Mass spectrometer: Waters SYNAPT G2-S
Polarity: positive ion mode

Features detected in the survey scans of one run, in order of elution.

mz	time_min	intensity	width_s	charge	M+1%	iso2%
230.246	10.27	3.0e2	14	-	-	-
413.147	10.27	2.7e2	24	-	-	-
153.086	10.27	1.8e2	23	-	-	-
281.102	10.29	4.0e2	14	-	-	-
243.081	10.29	3.0e2	9	-	-	-
117.952	10.29	2.3e2	18	-	-	-
163.143	10.29	2.2e2	30	-	-	-
251.160	10.29	2.0e2	13	-	-	-
217.155	10.29	1.7e2	10	-	-	-
229.118	10.29	1.3e2	10	-	-	-
432.324	10.31	3.8e2	14	-	-	-
218.152	10.31	3.0e2	12	-	-	-
225.908	10.31	2.0e2	19	-	-	-
273.090	10.31	1.7e2	11	-	-	-
505.194	10.31	1.4e2	16	-	-	-
398.170	10.31	1.2e2	8	-	-	-
447.136	10.36	2.4e2	8	-	-	-
127.963	10.36	9.7e1	12	-	-	-
78.992	10.38	2.4e2	21	-	-	-
339.158	10.38	2.0e2	11	-	-	-
297.166	10.38	1.9e2	11	-	-	-
230.139	10.38	1.1e2	13	-	-	-
249.182	10.39	3.9e2	29	-	-	-
143.974	10.39	2.9e2	24	-	-	-
403.206	10.39	2.7e2	7	-	-	-
142.959	10.39	2.2e2	14	-	-	-
100.503	10.39	2.1e2	15	-	-	-
197.125	10.39	1.8e2	26	-	-	-
258.887	10.39	1.6e2	12	-	-	-
177.087	10.39	1.5e2	14	-	-	-
333.108	10.39	1.1e2	7	-	-	-
351.258	10.41	4.3e2	18	-	-	-
231.174	10.41	3.7e2	13	-	-	-
331.003	10.41	3.5e2	7	-	-	-
635.196	10.41	3.1e2	7	-	-	-
179.102	10.41	2.8e2	12	-	-	-
764.376	10.41	2.4e2	7	-	-	-
250.188	10.41	2.4e2	7	-	-	-
420.185	10.41	1.7e2	8	-	-	-
419.181	10.44	3.6e2	7	-	-	-
364.967	10.44	3.6e2	6	-	-	-
200.143	10.44	3.3e2	23	-	-	-
619.217	10.44	3.1e2	13	-	-	-
140.988	10.44	3.0e2	27	-	-	-
193.155	10.44	2.8e2	14	-	-	-
416.315	10.44	2.1e2	16	-	-	-
317.138	10.47	2.8e2	7	-	-	-
221.151	10.47	2.4e2	27	-	-	-
170.091	10.47	2.1e2	29	-	-	-
297.217	10.47	2.1e2	8	-	-	-
532.227	10.47	1.9e2	8	-	-	-
270.102	10.47	1.9e2	14	-	-	-
621.433	10.47	1.5e2	9	-	-	-
345.207	10.49	3.8e2	7	-	-	-
251.161	10.49	2.8e2	3	-	-	-
174.143	10.49	2.7e2	33	-	-	-
429.248	10.49	1.8e2	16	-	-	-
305.212	10.49	1.6e2	6	-	-	-
205.152	10.49	1.2e2	15	-	-	-
250.175	10.50	3.7e2	7	-	-	-
303.158	10.50	3.6e2	6	-	-	-
293.209	10.50	2.5e2	12	-	-	-
179.136	10.50	2.1e2	6	-	-	-
338.346	10.50	1.8e2	23	-	-	-
185.110	10.50	1.8e2	13	-	-	-
81.063	10.50	1.7e2	14	-	-	-
175.107	10.50	1.7e2	6	-	-	-
159.112	10.50	1.5e2	27	-	-	-
214.251	10.52	3.0e2	19	-	-	-
126.953	10.52	2.8e2	13	-	-	-
193.118	10.52	2.0e2	12	-	-	-
161.126	10.52	2.0e2	8	-	-	-
147.074	10.52	1.6e2	10	-	-	-
667.435	10.52	1.5e2	8	-	-	-
423.205	10.52	1.4e2	6	-	-	-
158.148	10.52	1.4e2	12	-	-	-
177.123	10.53	4.0e2	11	-	-	-
317.050	10.53	2.0e2	7	-	-	-
138.984	10.53	2.0e2	5	-	-	-
181.154	10.53	1.9e2	8	-	-	-
436.350	10.53	1.6e2	9	-	-	-
173.074	10.57	4.1e2	20	-	-	-
307.188	10.57	2.6e2	11	-	-	-
171.115	10.57	2.1e2	6	-	-	-
125.958	10.57	2.0e2	8	-	-	-
601.894	10.57	4.1e2	5	-	-	-
218.152	10.57	3.7e2	7	-	-	-
137.958	10.57	3.5e2	28	-	-	-
277.177	10.57	3.0e2	18	-	-	-
261.129	10.57	2.1e2	14	-	-	-
126.964	10.57	1.8e2	14	-	-	-
237.145	10.57	1.4e2	7	-	-	-
137.126	10.57	1.1e2	7	-	-	-
349.109	10.59	4.3e2	4	-	-	-
557.366	10.59	4.0e2	6	2	62	-
379.224	10.59	3.9e2	2	-	-	-
343.076	10.59	3.4e2	7	-	-	-
601.390	10.59	2.8e2	9	-	-	-
195.133	10.59	2.7e2	3	-	-	-
172.128	10.59	2.2e2	31	-	-	-
199.176	10.59	1.9e2	17	-	-	-
158.091	10.59	1.4e2	8	-	-	-
154.986	10.59	1.2e2	6	-	-	-
579.377	10.60	3.9e2	4	1	26	-
181.117	10.60	3.1e2	9	-	-	-
278.096	10.60	3.0e2	12	-	-	-
191.101	10.60	2.2e2	25	-	-	-
786.315	10.60	1.9e2	6	-	-	-
213.108	10.60	1.7e2	13	-	-	-
398.171	10.60	1.7e2	18	-	-	-
319.227	10.60	1.4e2	5	-	-	-
365.082	10.61	2.5e2	3	-	-	-
316.286	10.61	2.1e2	3	-	-	-
349.211	10.61	1.8e2	7	-	-	-
173.149	10.61	1.6e2	7	-	-	-
467.219	10.61	1.6e2	4	-	-	-
269.211	10.61	1.4e2	4	-	-	-
243.882	10.62	3.6e2	10	-	-	-
109.962	10.62	2.2e2	20	-	-	-
230.885	10.62	2.1e2	8	-	-	-
338.345	10.62	2.0e2	7	-	-	-
301.178	10.62	1.8e2	6	-	-	-
83.079	10.62	1.3e2	9	-	-	-
114.965	10.62	1.2e2	8	-	-	-
345.208	10.63	4.3e2	8	-	-	-
235.169	10.63	3.9e2	8	-	-	-
508.214	10.63	2.9e2	6	-	-	-
307.249	10.63	2.8e2	6	-	-	-
357.242	10.63	2.8e2	6	-	-	-
153.108	10.63	2.8e2	12	-	-	-
125.980	10.63	2.6e2	11	-	-	-
535.847	10.63	2.3e2	7	-	-	-
323.150	10.63	2.2e2	13	-	-	-
305.172	10.63	1.9e2	10	-	-	-
240.231	10.63	1.6e2	13	-	-	-
250.174	10.64	2.4e2	4	-	-	-
502.253	10.64	2.2e2	6	-	-	-
461.207	10.64	1.7e2	10	-	-	-
194.114	10.67	3.4e2	7	-	-	-
460.279	10.67	3.3e2	5	-	-	-
323.185	10.67	3.2e2	7	-	-	-
156.885	10.67	2.3e2	13	-	-	-
133.095	10.67	2.3e2	6	-	-	-
125.102	10.67	1.8e2	7	-	-	-
195.114	10.67	1.8e2	6	-	-	-
125.090	10.67	1.7e2	8	-	-	-
253.179	10.67	1.6e2	6	-	-	-
90.500	10.69	3.9e2	7	-	-	-
411.294	10.69	3.3e2	8	-	-	-
140.990	10.69	2.8e2	7	-	-	-
233.149	10.69	2.1e2	14	-	-	-
223.165	10.69	1.7e2	11	-	-	-
267.157	10.71	2.9e2	5	-	-	-
303.123	10.71	2.4e2	10	-	-	-
285.094	10.71	1.9e2	7	-	-	-
251.198	10.71	1.6e2	7	-	-	-
127.068	10.71	1.5e2	7	-	-	-
153.122	10.72	3.5e2	12	-	-	-
365.208	10.72	3.1e2	12	-	-	-
284.235	10.72	2.5e2	29	-	-	-
291.193	10.72	2.4e2	10	-	-	-
156.036	10.72	2.1e2	9	-	-	-
840.328	10.72	1.5e2	7	-	-	-
177.161	10.72	1.4e2	9	-	-	-
102.005	10.72	1.3e2	7	-	-	-
295.191	10.73	4.3e2	12	-	-	-
183.110	10.73	3.4e2	9	-	-	-
413.272	10.73	3.3e2	7	-	-	-
186.180	10.73	2.3e2	8	-	-	-
94.959	10.73	2.0e2	10	-	-	-
115.972	10.73	1.6e2	8	-	-	-
327.251	10.73	1.5e2	4	-	-	-
151.143	10.73	1.5e2	7	-	-	-
229.141	10.74	3.1e2	8	-	-	-
213.106	10.74	2.9e2	7	-	-	-
279.231	10.74	2.2e2	20	-	-	-
281.098	10.74	2.2e2	17	-	-	-
175.107	10.74	1.6e2	4	-	-	-
350.990	10.74	1.4e2	5	-	-	-
170.090	10.75	2.4e2	9	-	-	-
451.165	10.75	2.0e2	4	-	-	-
158.090	10.75	1.8e2	7	-	-	-
112.960	10.75	1.8e2	18	-	-	-
161.127	10.75	1.5e2	6	-	-	-
95.966	10.75	1.2e2	6	-	-	-
123.110	10.78	2.4e2	12	-	-	-
309.187	10.78	1.9e2	5	-	-	-
325.238	10.78	1.4e2	10	-	-	-
786.315	10.79	1.9e2	8	-	-	-
183.107	10.80	3.9e2	6	-	-	-
311.183	10.80	3.2e2	8	-	-	-
301.100	10.80	2.3e2	5	-	-	-
126.964	10.80	2.1e2	8	-	-	-
309.152	10.80	2.0e2	3	-	-	-
284.293	10.80	2.0e2	17	-	-	-
78.991	10.80	1.9e2	6	-	-	-
172.164	10.80	1.7e2	7	-	-	-
411.148	10.80	1.5e2	7	-	-	-
136.081	10.80	1.4e2	3	-	-	-
255.232	10.80	1.1e2	2	-	-	-
